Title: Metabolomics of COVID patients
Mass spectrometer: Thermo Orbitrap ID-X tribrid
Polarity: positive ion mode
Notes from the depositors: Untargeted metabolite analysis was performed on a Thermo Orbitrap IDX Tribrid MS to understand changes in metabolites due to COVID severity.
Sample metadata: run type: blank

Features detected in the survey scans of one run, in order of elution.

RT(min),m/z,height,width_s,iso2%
0.73,167.9466,1.3e6,4,-
0.73,140.9492,1.0e6,4,-
0.73,106.0043,9.3e5,4,-
0.73,124.9362,5.8e5,4,-
0.73,103.9305,5.5e5,3,-
0.73,234.9237,3.9e5,2,-
0.73,249.9260,3.5e5,4,-
0.73,200.9733,2.9e5,3,34
0.73,80.9465,2.5e5,4,-
0.73,252.8591,2.5e5,3,-
0.74,87.9938,3.3e6,4,-
0.74,138.9538,2.8e6,4,-
0.74,148.9381,2.6e6,3,42
0.74,78.9489,1.9e6,3,-
0.74,235.9216,1.8e6,2,14
0.74,93.9462,1.5e6,3,-
0.74,75.9357,6.4e5,3,-
0.74,69.9832,6.4e5,4,-
0.74,270.8698,5.3e5,2,-
0.74,133.9992,4.0e5,4,-
0.74,269.8720,3.2e5,3,-
0.74,253.9321,3.2e5,2,-
0.74,251.8613,2.5e5,2,-
0.74,265.8658,2.3e5,5,-
0.74,217.9109,2.2e5,3,-
0.74,381.0845,2.2e5,5,-
0.74,151.0089,2.2e5,4,-
0.74,75.9457,1.5e6,2,-
0.74,77.9411,7.4e5,3,-
0.74,168.9441,5.5e5,4,-
0.74,233.8885,3.4e5,4,-
0.74,92.9484,3.3e5,4,-
0.74,93.9562,2.4e5,4,-
0.75,78.9973,2.5e5,7,-
0.77,105.0036,2.8e6,2,-
0.77,74.0967,9.4e5,3,-
0.78,90.9480,1.8e6,8,-
0.78,217.1202,2.2e5,5,-
0.78,193.1313,8.2e5,6,-
0.78,247.1307,2.5e5,5,-
0.79,221.1627,2.7e5,4,-
0.82,146.9377,1.1e6,2,-
0.82,79.0215,6.0e5,2,-
0.83,86.9930,1.0e6,2,-
0.83,223.9073,4.0e5,6,-
0.84,195.9123,1.1e6,5,-
0.84,263.9054,3.7e5,3,-
0.84,231.9335,3.5e5,5,-
0.86,146.9377,9.7e5,3,-
0.87,117.9350,2.6e6,6,-
0.87,74.0967,1.1e6,18,-
0.88,89.9402,1.1e6,2,-
0.88,91.0545,6.3e5,6,-
0.89,131.0858,1.5e6,13,-
0.89,179.1068,3.6e5,8,-
0.90,107.9507,2.3e6,11,-
0.90,120.9432,1.7e6,3,-
0.90,146.9377,1.2e6,3,-
0.91,79.0215,6.3e5,4,-
0.93,121.0650,1.2e6,2,-
0.93,221.9280,2.6e5,4,-
0.93,211.9437,1.6e6,3,3
0.93,193.9330,7.7e5,4,-
0.93,196.9201,2.4e5,4,-
0.94,107.9507,2.3e6,3,-
0.94,91.0545,5.9e5,4,-
0.95,90.9480,2.0e6,6,-
0.95,130.9654,1.9e6,12,-
0.95,121.0650,1.3e6,6,-
0.95,72.9374,1.1e6,41,-
0.97,146.9376,9.2e5,3,-
0.97,146.9966,2.3e5,3,-
0.97,107.9507,2.3e6,1,-
0.98,179.1068,3.5e5,4,-
0.99,158.0966,1.5e6,7,-
0.99,163.1119,4.0e5,269,-
1.00,107.9507,2.3e6,2,-
1.00,88.0760,9.2e5,11,-
1.02,76.9535,6.3e5,9,-
1.05,90.9480,2.0e6,3,-
1.06,120.9432,1.6e6,2,-
1.06,117.9350,3.0e6,7,-
1.07,107.9507,2.6e6,7,-
1.08,89.9401,1.3e6,13,-
1.08,122.9386,6.8e5,4,-
1.08,79.0215,6.5e5,4,-
1.08,116.9664,5.3e5,13,-
1.08,107.0494,1.2e6,8,-
1.08,146.9377,9.7e5,3,-
1.09,90.9480,2.0e6,2,-
1.09,179.1068,3.8e5,48,-
1.10,102.9705,2.3e6,2,-
1.10,130.9654,1.8e6,7,-
1.10,146.9376,9.6e5,2,-
1.10,79.0215,6.5e5,2,-
1.12,102.9705,2.1e6,4,-
1.12,107.9507,2.4e6,2,-
1.13,117.9350,3.0e6,8,-
1.13,163.0755,2.2e5,15,-
1.15,90.9480,2.0e6,5,-
